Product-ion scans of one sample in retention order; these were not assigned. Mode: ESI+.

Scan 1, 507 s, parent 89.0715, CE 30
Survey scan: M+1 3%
```text
72.045   1000
89.072   73
```

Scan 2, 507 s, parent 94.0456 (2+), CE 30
```text
59.522   75
62.025   115
71.030   1000
71.530   146
80.035   113
82.014   62
82.538   41
```

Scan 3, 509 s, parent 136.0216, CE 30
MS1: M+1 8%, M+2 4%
```text
109.011   7
136.022   1000
```

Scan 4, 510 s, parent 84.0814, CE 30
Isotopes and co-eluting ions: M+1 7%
```text
50.462   650
53.003   1000
84.082   848
```

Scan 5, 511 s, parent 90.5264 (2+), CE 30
```text
51.428   55
51.747   44
56.966   1000
63.008   47
65.974   53
67.511   107
72.081   552
73.048   509
79.019   129
84.586   50
109.615   50
138.755   52
161.143   56
164.931   64
164.989   93
175.037   54
```

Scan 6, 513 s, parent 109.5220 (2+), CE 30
```text
65.993   90
67.055   53
71.941   148
74.998   237
77.501   205
86.506   1000
87.004   208
95.511   77
112.967   810
113.964   122
130.978   89
```

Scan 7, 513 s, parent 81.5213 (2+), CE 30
```text
51.056   132
51.545   105
52.692   124
56.966   380
63.007   263
65.994   1000
71.030   142
79.055   189
90.629   159
108.012   159
148.639   152
```

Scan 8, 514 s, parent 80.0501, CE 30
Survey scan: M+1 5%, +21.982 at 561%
```text
53.003   5
53.039   8
61.011   8
63.999   55
80.050   1000
```

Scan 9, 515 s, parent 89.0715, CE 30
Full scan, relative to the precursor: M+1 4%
```text
72.045   1000
89.071   83
```

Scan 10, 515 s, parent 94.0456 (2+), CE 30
```text
59.522   71
62.025   119
71.030   1000
71.530   140
80.035   108
82.014   49
100.025   61
```

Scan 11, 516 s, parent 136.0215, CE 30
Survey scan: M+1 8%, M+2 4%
```text
109.011   8
136.022   1000
```

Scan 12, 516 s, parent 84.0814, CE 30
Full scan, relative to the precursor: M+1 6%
```text
55.200   505
61.001   581
62.921   527
84.082   1000
```

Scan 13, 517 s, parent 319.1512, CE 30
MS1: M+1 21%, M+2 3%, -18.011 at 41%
```text
91.055   1000
164.981   55
319.150   44
```

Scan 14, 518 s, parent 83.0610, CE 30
```text
55.055   830
59.931   180
68.928   172
71.030   1000
83.061   358
```

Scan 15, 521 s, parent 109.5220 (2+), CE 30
```text
67.055   79
71.941   152
74.998   293
77.501   261
86.506   1000
87.004   143
112.967   843
113.964   109
130.978   88
```

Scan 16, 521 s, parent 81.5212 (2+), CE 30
```text
53.694   92
55.115   97
56.966   124
63.007   214
65.994   1000
70.247   98
79.055   642
101.356   112
106.816   101
111.295   100
116.600   112
119.589   112
125.351   115
131.168   103
153.634   133
```

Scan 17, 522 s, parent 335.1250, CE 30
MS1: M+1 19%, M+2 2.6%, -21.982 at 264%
```text
61.930   101
134.133   178
164.986   238
300.824   155
335.124   1000
```

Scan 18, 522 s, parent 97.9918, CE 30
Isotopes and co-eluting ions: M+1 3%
```text
56.966   1000
57.046   139
79.055   92
```

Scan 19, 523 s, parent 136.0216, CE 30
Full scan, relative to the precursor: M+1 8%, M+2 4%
```text
109.011   22
136.022   1000
```

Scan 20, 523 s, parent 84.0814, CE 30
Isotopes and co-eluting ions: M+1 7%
```text
53.003   864
84.081   1000
```

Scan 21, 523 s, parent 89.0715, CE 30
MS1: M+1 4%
```text
72.045   1000
89.072   67
```

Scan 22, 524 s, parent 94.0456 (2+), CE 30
```text
59.522   66
62.025   143
71.030   1000
71.530   147
80.035   93
82.014   52
82.538   46
```

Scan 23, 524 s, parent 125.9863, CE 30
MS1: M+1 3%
```text
84.960   1000
```

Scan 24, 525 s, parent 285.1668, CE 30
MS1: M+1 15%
```text
93.876   95
110.011   78
155.032   471
164.940   87
164.992   139
173.042   1000
229.104   175
285.168   99
```

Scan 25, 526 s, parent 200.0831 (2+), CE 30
```text
57.071   970
58.249   607
59.291   661
72.804   620
74.652   605
92.617   794
92.621   821
117.971   634
122.217   719
136.016   675
136.857   728
157.195   679
164.984   848
164.996   922
170.826   688
173.338   750
218.279   725
256.804   804
289.021   751
341.315   1000
350.941   865
383.659   939
```

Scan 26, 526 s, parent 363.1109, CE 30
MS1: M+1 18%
```text
56.921   189
56.966   495
94.871   229
160.991   559
164.992   343
171.224   326
179.002   520
251.784   276
253.075   402
279.053   356
297.064   1000
```

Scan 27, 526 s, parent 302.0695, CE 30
```text
56.966   566
119.060   601
131.038   1000
164.988   945
193.977   842
221.191   615
241.178   636
```

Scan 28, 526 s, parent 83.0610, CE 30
```text
55.055   616
56.621   216
58.343   238
59.388   182
71.030   374
71.537   185
80.136   267
83.061   1000
```

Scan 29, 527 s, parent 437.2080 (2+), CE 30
```text
92.620   205
131.038   68
149.023   315
160.990   49
164.983   52
164.995   41
177.001   56
179.001   132
186.007   1000
186.509   86
195.013   664
204.981   64
222.991   225
235.064   216
241.003   55
253.075   184
279.054   297
297.064   244
371.004   45
427.071   77
539.196   151
659.968   82
```

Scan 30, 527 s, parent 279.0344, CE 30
```text
57.071   112
149.023   1000
```

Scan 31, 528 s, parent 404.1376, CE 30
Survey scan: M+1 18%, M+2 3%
```text
56.966   375
84.961   99
90.876   58
131.038   415
149.048   98
160.991   280
164.985   76
165.041   99
179.002   417
197.012   294
222.992   93
235.064   919
253.074   1000
271.084   131
279.053   553
297.065   881
363.112   324
381.122   290
```

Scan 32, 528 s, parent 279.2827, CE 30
```text
57.071   105
149.023   1000
150.027   59
```

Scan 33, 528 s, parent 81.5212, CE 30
```text
63.007   129
65.994   1000
75.057   113
79.055   302
```

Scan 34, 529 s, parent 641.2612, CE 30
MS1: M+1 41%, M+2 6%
```text
56.966   215
76.918   45
84.960   82
124.129   47
131.038   261
149.048   56
160.991   221
164.983   48
164.995   62
165.045   64
179.002   341
189.813   57
197.012   107
222.990   70
235.064   650
253.075   861
270.010   56
271.085   224
279.055   497
297.064   1000
363.110   249
381.123   283
```

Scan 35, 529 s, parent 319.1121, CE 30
```text
57.071   1000
126.060   129
131.038   165
160.991   150
162.006   142
164.938   159
164.983   122
164.995   141
186.007   265
195.012   205
197.011   144
297.065   196
316.046   108
```

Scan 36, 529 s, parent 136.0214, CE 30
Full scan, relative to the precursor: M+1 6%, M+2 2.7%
```text
109.011   26
136.022   1000
```

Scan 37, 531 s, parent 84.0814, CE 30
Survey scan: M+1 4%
```text
52.690   619
55.519   540
55.544   600
60.177   616
70.753   683
84.081   1000
```

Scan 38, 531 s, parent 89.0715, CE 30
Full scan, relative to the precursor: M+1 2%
```text
72.045   1000
89.072   71
```

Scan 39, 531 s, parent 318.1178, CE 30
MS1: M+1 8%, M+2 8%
```text
51.908   420
73.936   449
164.990   1000
211.921   530
293.679   656
```

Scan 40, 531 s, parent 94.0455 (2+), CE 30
```text
53.039   74
59.522   90
62.025   109
71.030   1000
71.530   124
72.029   40
80.035   94
```

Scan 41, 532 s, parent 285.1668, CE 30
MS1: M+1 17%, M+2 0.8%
```text
59.042   136
59.931   132
155.032   312
163.967   156
164.940   176
164.986   208
165.019   197
173.042   1000
191.053   144
208.186   147
269.035   167
285.166   225
```

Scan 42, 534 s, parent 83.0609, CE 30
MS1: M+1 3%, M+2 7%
```text
55.055   575
71.030   547
80.019   199
83.061   1000
```

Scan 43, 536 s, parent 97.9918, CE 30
```text
56.966   1000
57.046   262
82.030   167
83.117   173
```

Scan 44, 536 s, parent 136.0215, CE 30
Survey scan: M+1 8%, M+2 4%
```text
109.011   17
136.022   1000
```

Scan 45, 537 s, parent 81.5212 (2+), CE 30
```text
51.137   136
53.690   133
55.836   158
56.966   331
63.509   150
65.994   1000
79.055   997
92.960   159
99.130   174
99.562   152
104.986   173
121.614   174
148.696   158
149.089   206
162.031   191
```

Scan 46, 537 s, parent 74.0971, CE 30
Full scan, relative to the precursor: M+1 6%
```text
52.935   10
55.580   10
64.863   12
74.097   1000
```

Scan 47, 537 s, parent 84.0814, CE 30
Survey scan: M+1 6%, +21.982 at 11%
```text
50.035   553
50.061   717
51.011   587
54.975   664
58.004   662
65.924   652
72.008   732
72.905   644
72.990   723
76.973   643
79.043   602
84.081   1000
```

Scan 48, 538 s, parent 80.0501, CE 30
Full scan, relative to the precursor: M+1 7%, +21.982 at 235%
```text
53.003   7
53.039   18
63.999   55
64.998   7
80.050   1000
```

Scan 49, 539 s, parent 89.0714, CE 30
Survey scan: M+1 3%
```text
72.045   1000
89.072   73
```

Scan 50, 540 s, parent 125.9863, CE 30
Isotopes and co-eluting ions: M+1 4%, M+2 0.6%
```text
84.960   1000
```

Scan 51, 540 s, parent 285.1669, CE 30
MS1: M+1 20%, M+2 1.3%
```text
93.920   153
110.031   164
155.031   346
164.943   219
164.997   237
173.042   1000
173.974   190
285.169   220
```

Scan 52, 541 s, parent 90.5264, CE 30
```text
56.966   696
65.039   858
72.081   1000
73.049   829
```

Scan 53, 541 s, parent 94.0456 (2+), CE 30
```text
53.039   46
59.522   94
62.025   43
71.030   1000
71.530   155
72.029   43
80.035   105
```

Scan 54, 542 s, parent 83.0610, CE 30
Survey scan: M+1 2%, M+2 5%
```text
55.055   1000
80.002   223
83.061   546
```

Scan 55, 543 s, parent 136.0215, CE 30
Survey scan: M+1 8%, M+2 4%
```text
109.011   18
136.022   1000
```

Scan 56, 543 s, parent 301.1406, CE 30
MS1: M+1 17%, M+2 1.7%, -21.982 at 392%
```text
51.223   73
52.295   75
92.618   478
97.215   86
123.089   98
151.302   88
164.995   211
247.408   112
274.432   99
301.140   1000
```

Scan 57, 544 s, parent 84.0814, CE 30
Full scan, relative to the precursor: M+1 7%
```text
51.381   454
53.003   495
55.969   414
75.691   464
84.082   1000
```

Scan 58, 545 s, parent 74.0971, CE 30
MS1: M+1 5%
```text
74.061   532
74.097   1000
```

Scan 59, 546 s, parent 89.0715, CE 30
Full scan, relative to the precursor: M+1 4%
```text
72.045   1000
89.072   70
```

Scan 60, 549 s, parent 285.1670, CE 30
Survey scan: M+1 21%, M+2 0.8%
```text
90.024   230
155.033   250
164.998   537
173.042   1000
190.877   255
285.166   344
```

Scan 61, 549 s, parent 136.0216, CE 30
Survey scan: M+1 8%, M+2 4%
```text
109.011   22
136.022   1000
```

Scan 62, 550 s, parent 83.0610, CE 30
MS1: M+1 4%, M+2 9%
```text
55.055   1000
58.909   179
62.984   178
83.061   416
```

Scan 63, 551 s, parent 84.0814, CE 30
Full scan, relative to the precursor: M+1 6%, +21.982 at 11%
```text
62.026   569
77.518   621
84.081   1000
```

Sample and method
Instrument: Thermo Q Exactive Orbitrap
Sample: method: positive mode, reversed phase; run type: pooled QC; chromatography: Reversed phase; Acquity UPLC HSS T3 (150 x 2.1mm,1.8um); material: Cultured cells
Study: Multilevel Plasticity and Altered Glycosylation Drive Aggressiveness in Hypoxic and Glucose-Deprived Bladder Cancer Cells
